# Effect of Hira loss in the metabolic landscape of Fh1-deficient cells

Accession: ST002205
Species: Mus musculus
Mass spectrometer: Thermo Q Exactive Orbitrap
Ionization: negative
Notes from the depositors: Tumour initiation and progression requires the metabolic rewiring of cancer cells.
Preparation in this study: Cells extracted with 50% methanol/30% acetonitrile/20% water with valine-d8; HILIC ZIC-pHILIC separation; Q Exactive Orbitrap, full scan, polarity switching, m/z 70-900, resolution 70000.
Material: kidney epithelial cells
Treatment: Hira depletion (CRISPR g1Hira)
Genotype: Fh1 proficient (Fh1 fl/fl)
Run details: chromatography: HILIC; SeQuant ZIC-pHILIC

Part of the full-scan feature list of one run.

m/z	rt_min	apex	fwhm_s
113.061	1.60	2.8e5	9
327.109	1.60	2.7e5	5
142.051	1.60	2.6e5	7
203.057	1.60	2.5e5	20
196.098	1.60	2.0e5	10
283.103	1.60	1.8e5	15
240.104	1.60	1.7e5	5
240.125	1.60	1.5e5	5
410.112	1.60	1.5e5	12
277.109	1.60	1.4e5	10
313.130	1.60	1.4e5	16
328.141	1.60	1.4e5	13
196.062	1.60	1.3e5	7
312.146	1.60	1.3e5	9
173.082	1.60	1.2e5	10
315.109	1.60	1.2e5	7
247.083	1.60	1.0e5	10
217.120	1.62	4.2e5	7
123.902	1.62	3.9e5	50
153.072	1.62	3.5e5	7
366.166	1.62	2.9e5	6
329.125	1.62	2.7e5	13
127.040	1.62	2.7e5	8
308.058	1.62	2.5e5	6
138.086	1.62	2.5e5	7
191.020	1.62	2.0e5	16
125.900	1.62	1.9e5	7
205.065	1.62	1.9e5	9
175.062	1.62	1.8e5	20
203.050	1.62	1.8e5	6
172.062	1.62	1.7e5	25
94.993	1.62	1.5e5	17
287.114	1.62	1.5e5	6
96.970	1.64	7.0e5	22
189.041	1.64	3.7e5	20
187.109	1.64	3.1e5	10
189.077	1.64	2.7e5	22
283.083	1.64	2.4e5	10
219.088	1.64	1.9e5	7
123.057	1.64	1.8e5	9
257.067	1.64	1.5e5	17
372.127	1.64	1.2e5	6
324.146	1.64	1.1e5	7
107.050	1.64	1.1e5	63
283.008	1.64	1.0e5	13
289.088	1.66	4.9e5	17
244.120	1.66	4.5e5	20
409.109	1.66	3.8e5	24
394.171	1.66	3.3e5	10
201.088	1.66	3.1e5	7
306.077	1.66	2.3e5	24
317.083	1.66	1.9e5	7
208.065	1.66	1.5e5	8
170.046	1.66	1.5e5	15
186.077	1.66	1.3e5	9
187.007	1.68	9.0e5	17
88.040	1.68	3.1e5	15
146.083	1.68	2.2e5	8
141.056	1.68	1.1e5	17
90.971	1.68	9.3e4	9
321.081	1.68	8.9e4	6
78.959	1.68	8.9e4	21
153.023	1.68	8.3e4	10
165.020	1.70	5.5e5	27
255.088	1.70	4.9e5	13
322.078	1.70	2.5e5	9
272.115	1.70	1.7e5	10
117.056	1.70	1.4e5	20
145.014	1.70	1.3e5	21
167.054	1.70	1.1e5	14
111.045	1.70	1.1e5	25
295.083	1.70	9.9e4	17
191.083	1.70	9.8e4	5
401.188	1.70	9.2e4	7
318.029	1.70	8.9e4	6
298.030	1.71	1.9e5	9
300.028	1.71	1.9e5	9
219.102	1.71	1.1e5	8
445.202	1.71	1.1e5	9
358.119	1.71	1.0e5	8
166.061	1.71	1.0e5	10
237.092	1.71	9.9e4	9
244.100	1.71	9.2e4	6
212.057	1.71	9.2e4	10
169.850	1.73	1.4e5	26
168.059	1.73	1.0e5	16
290.091	1.73	9.0e4	21
392.070	1.75	2.5e5	10
111.009	1.75	1.2e5	28
184.109	1.75	1.2e5	23
142.917	1.75	1.1e5	31
93.001	1.75	8.8e4	104
220.793	1.75	8.5e4	9
159.066	1.77	4.7e5	24
105.961	1.77	3.7e5	14
203.104	1.77	2.2e5	9
144.067	1.77	2.2e5	12
266.741	1.77	1.6e5	15
194.050	1.77	1.6e5	8
196.073	1.77	1.6e5	10
134.047	1.77	1.5e5	30
140.011	1.77	9.7e4	19
105.936	1.79	1.9e5	32
174.077	1.79	1.5e5	19
110.072	1.79	1.0e5	22
129.033	1.79	9.0e4	27
136.992	1.81	4.8e5	28
164.036	1.81	2.9e5	28
125.900	1.81	1.2e5	8
167.852	1.81	1.1e5	37
166.062	1.81	1.0e5	12
167.054	1.81	9.9e4	17
166.047	1.81	9.0e4	15
130.051	1.83	6.8e5	9
146.046	1.83	2.6e5	22
140.036	1.83	8.7e4	23
190.072	1.85	7.2e5	10
118.051	1.85	6.0e5	22
213.056	1.85	5.5e5	21
154.037	1.85	3.7e5	36
216.088	1.85	3.6e5	24
189.034	1.85	2.3e5	8
343.064	1.85	2.2e5	21
80.917	1.85	2.1e5	45
196.864	1.85	1.5e5	12
118.918	1.85	1.4e5	24
141.003	1.85	1.2e5	19
127.051	1.85	1.1e5	27
97.030	1.85	8.9e4	31
204.088	1.85	8.7e4	15
206.047	1.87	2.4e5	113
78.919	1.87	2.0e5	36
259.131	1.87	1.3e5	14
250.037	1.87	1.3e5	43
357.049	1.89	8.8e5	36
116.035	1.89	1.4e5	19
355.099	1.89	1.1e5	30
160.062	1.91	9.5e5	15
75.010	1.91	2.3e5	5
203.002	1.91	1.9e5	19
219.187	1.91	8.7e4	10
217.083	1.93	3.2e5	24
198.861	1.93	1.5e5	12
96.977	1.93	1.0e5	54
194.906	1.97	5.2e5	44
154.064	1.97	3.8e5	20
155.072	1.97	2.6e5	22
232.925	2.02	2.2e5	19
173.958	2.02	2.1e5	21
140.920	2.02	8.5e4	36
154.948	2.04	3.8e5	21
174.955	2.04	1.3e5	17
133.087	2.04	1.2e5	108
187.073	2.04	1.1e5	23
186.974	2.04	9.2e4	16
138.020	2.10	8.2e5	78
172.992	2.10	2.2e5	34
235.954	2.12	1.6e5	33
195.906	2.12	9.0e4	42
108.996	2.14	3.0e5	28
74.992	2.16	1.1e5	22
219.186	2.20	1.0e5	29
254.883	2.26	1.0e5	30
252.885	2.26	8.9e4	33
98.949	2.28	3.7e5	7
100.946	2.28	1.3e5	8
207.103	2.30	1.7e5	144
244.171	2.32	9.5e4	40
93.009	2.34	1.0e5	56
188.987	2.36	1.0e6	6
272.884	2.36	1.0e5	23
169.124	2.37	9.1e4	14
284.268	2.39	1.4e5	19
207.013	2.39	1.0e5	7
199.134	2.39	9.8e4	30
125.097	2.41	1.2e5	140
108.022	2.41	1.0e5	18
266.152	2.41	8.8e4	29
281.249	2.43	6.7e5	26
189.132	2.43	2.1e5	18
105.990	2.43	1.8e5	20
133.066	2.43	1.2e5	20
314.141	2.43	1.2e5	13
100.041	2.43	1.2e5	82
235.122	2.43	8.8e4	19
283.265	2.45	6.3e5	26
227.202	2.45	2.2e5	23
307.167	2.45	1.7e5	20
317.140	2.45	1.7e5	19
297.244	2.45	1.2e5	11
356.172	2.45	1.1e5	22
110.000	2.45	1.0e5	30
143.916	2.45	9.8e4	28
125.900	2.45	9.5e4	8
269.249	2.45	8.7e4	18
444.200	2.47	5.5e5	29
75.006	2.47	2.1e5	8
240.144	2.47	2.0e5	33
418.188	2.47	1.4e5	21
297.154	2.47	9.4e4	20
330.172	2.47	8.7e4	16
132.868	2.49	1.7e5	11
293.177	2.51	8.3e5	41
135.971	2.51	7.7e5	8
806.593	2.51	3.3e5	15
141.067	2.51	2.4e5	19
137.025	2.51	2.0e5	8
461.161	2.51	1.6e5	28
210.114	2.51	1.5e5	15
261.114	2.51	1.4e5	16
270.099	2.51	1.4e5	19
267.110	2.51	1.2e5	15
194.083	2.51	1.1e5	25
247.138	2.51	9.5e4	23
134.865	2.51	9.3e4	11
849.607	2.51	8.3e4	11
381.204	2.53	7.4e5	19
116.929	2.53	6.8e5	51
269.104	2.53	6.2e5	12
265.149	2.53	5.8e5	37
386.183	2.53	5.5e5	8
152.072	2.53	5.1e5	7
248.080	2.53	4.5e5	5
239.093	2.53	4.2e5	16
763.563	2.53	3.8e5	13
328.156	2.53	3.0e5	22
342.135	2.53	2.5e5	23
325.157	2.53	2.2e5	16
86.000	2.53	2.1e5	28
325.185	2.53	2.0e5	21
116.935	2.53	2.0e5	10
275.093	2.53	1.6e5	25
178.816	2.53	1.3e5	36
424.210	2.53	1.3e5	11
177.092	2.53	1.3e5	30
219.114	2.53	1.1e5	8
198.955	2.53	1.1e5	30
779.565	2.53	1.0e5	12
167.054	2.53	9.2e4	26
163.040	2.53	9.1e4	15
132.930	2.53	9.1e4	14
872.603	2.53	8.9e4	18
181.087	2.53	8.8e4	6
556.327	2.55	1.0e6	5
227.093	2.55	7.8e5	5
225.077	2.55	7.6e5	8
584.359	2.55	5.4e5	5
83.025	2.55	5.0e5	6
582.343	2.55	4.5e5	5
252.136	2.55	3.9e5	7
193.051	2.55	3.9e5	6
210.077	2.55	3.4e5	7
109.041	2.55	2.8e5	14
311.170	2.55	2.6e5	28
478.295	2.55	2.2e5	4
130.931	2.55	1.5e5	13
197.082	2.55	1.4e5	8
385.151	2.55	1.4e5	6
464.316	2.55	1.2e5	5
176.818	2.55	1.0e5	33
92.025	2.55	9.1e4	21
99.020	2.55	8.3e4	14
164.900	2.57	1.0e6	5
226.109	2.57	1.0e6	3
173.046	2.57	9.9e5	37
211.062	2.57	9.7e5	3
110.025	2.57	9.0e5	5
157.087	2.57	8.7e5	5
117.056	2.57	8.1e5	3
153.072	2.57	8.1e5	3
254.104	2.57	6.9e5	5
224.093	2.57	6.8e5	5
170.082	2.57	6.6e5	5
201.077	2.57	6.6e5	7
131.072	2.57	6.0e5	5
171.103	2.57	6.0e5	15
123.057	2.57	5.7e5	6
243.088	2.57	5.6e5	5
143.072	2.57	5.5e5	7
181.062	2.57	5.0e5	6
99.057	2.57	4.9e5	3
127.077	2.57	4.5e5	13
205.051	2.57	4.4e5	5
215.093	2.57	4.2e5	5
114.020	2.57	4.2e5	5
240.088	2.57	4.2e5	5
260.130	2.57	4.1e5	5
159.067	2.57	4.0e5	40
199.098	2.57	4.0e5	5
125.036	2.57	3.6e5	5
79.956	2.57	3.0e5	7
223.109	2.57	2.9e5	6
187.098	2.57	2.9e5	6
164.036	2.57	2.8e5	19
159.103	2.57	2.6e5	8
164.083	2.57	2.6e5	19
344.151	2.57	2.5e5	5
154.051	2.57	2.3e5	7
99.009	2.57	1.5e5	18
145.087	2.57	1.5e5	6
173.082	2.57	1.3e5	10
148.052	2.57	1.3e5	7
149.061	2.57	1.2e5	6
196.098	2.57	9.8e4	20
126.056	2.57	9.7e4	8
125.061	2.57	9.6e4	14
198.078	2.57	9.5e4	9
127.052	2.57	8.6e4	27
337.907	2.57	8.3e4	13
85.029	2.59	8.5e5	9
156.067	2.59	6.4e5	6
185.046	2.59	5.9e5	12
123.902	2.59	5.5e5	24
111.045	2.59	3.1e5	5
147.067	2.59	2.6e5	7
245.067	2.59	2.5e5	3
454.319	2.59	2.0e5	7
99.045	2.59	2.0e5	5
79.955	2.59	1.6e5	9
125.025	2.59	1.1e5	22
106.041	2.61	9.6e5	10
137.036	2.61	6.8e5	6
107.036	2.61	5.4e5	5
194.050	2.61	5.0e5	5
132.057	2.61	4.1e5	6
217.120	2.61	3.4e5	7
426.287	2.61	2.8e5	15
125.900	2.61	1.7e5	21
186.077	2.61	1.2e5	23
161.082	2.61	1.1e5	8
378.242	2.61	9.5e4	6
80.012	2.61	8.8e4	58
127.898	2.61	8.3e4	30
357.049	2.63	4.0e5	5
136.041	2.63	2.1e5	7
127.040	2.63	2.0e5	10
258.146	2.63	1.1e5	11
107.934	2.63	1.0e5	57
345.127	2.65	9.6e5	5
150.056	2.65	7.3e5	6
138.056	2.65	1.4e5	9
350.018	2.65	1.4e5	6
145.014	2.65	1.4e5	8
379.155	2.65	1.2e5	6
338.173	2.65	1.1e5	5
158.046	2.65	9.7e4	7
201.088	2.67	2.7e5	7
297.110	2.67	1.4e5	6
162.023	2.67	1.2e5	7
194.046	2.67	1.1e5	7
119.976	2.67	9.3e4	5
267.092	2.67	8.6e4	5
105.936	2.71	2.3e5	78
219.165	2.71	8.6e4	8
159.030	2.72	3.1e5	71
112.041	2.72	2.3e5	19
290.064	2.72	1.5e5	6
167.852	2.72	1.4e5	51
204.067	2.74	3.5e5	7
172.958	2.76	8.9e5	15
255.089	2.76	2.1e5	11
154.948	2.76	1.7e5	12
355.099	2.76	1.1e5	44
232.925	2.76	1.1e5	34
187.061	2.78	3.7e5	73
118.051	2.78	2.2e5	22
252.088	2.78	1.2e5	13
139.052	2.78	9.4e4	34
186.041	2.80	1.4e5	8
110.072	2.80	9.5e4	42
128.942	2.82	2.5e5	8
88.040	2.82	2.1e5	13
236.060	2.82	1.1e5	8
164.987	2.86	1.4e5	8
155.047	2.86	1.3e5	9
111.020	2.88	7.9e5	7
103.999	2.88	7.8e5	22
189.034	2.88	4.7e5	10
429.192	2.88	2.1e5	9
107.050	2.88	2.1e5	12
146.083	2.88	1.7e5	9
321.081	2.88	1.4e5	8
244.100	2.88	1.0e5	7
456.236	2.88	9.7e4	10
408.145	2.88	9.6e4	8
347.147	2.90	9.3e5	10
392.070	2.90	9.0e5	12
179.035	2.90	7.0e5	9
298.030	2.90	4.9e5	10
322.078	2.90	4.1e5	9
132.013	2.90	3.4e5	7
88.040	2.90	2.9e5	13
125.900	2.90	1.5e5	9
318.029	2.90	1.4e5	10
358.119	2.90	1.2e5	12
219.102	2.90	1.1e5	8
470.047	2.90	1.1e5	10
445.201	2.90	1.1e5	8
457.221	2.90	9.0e4	10
400.055	2.92	2.6e5	10
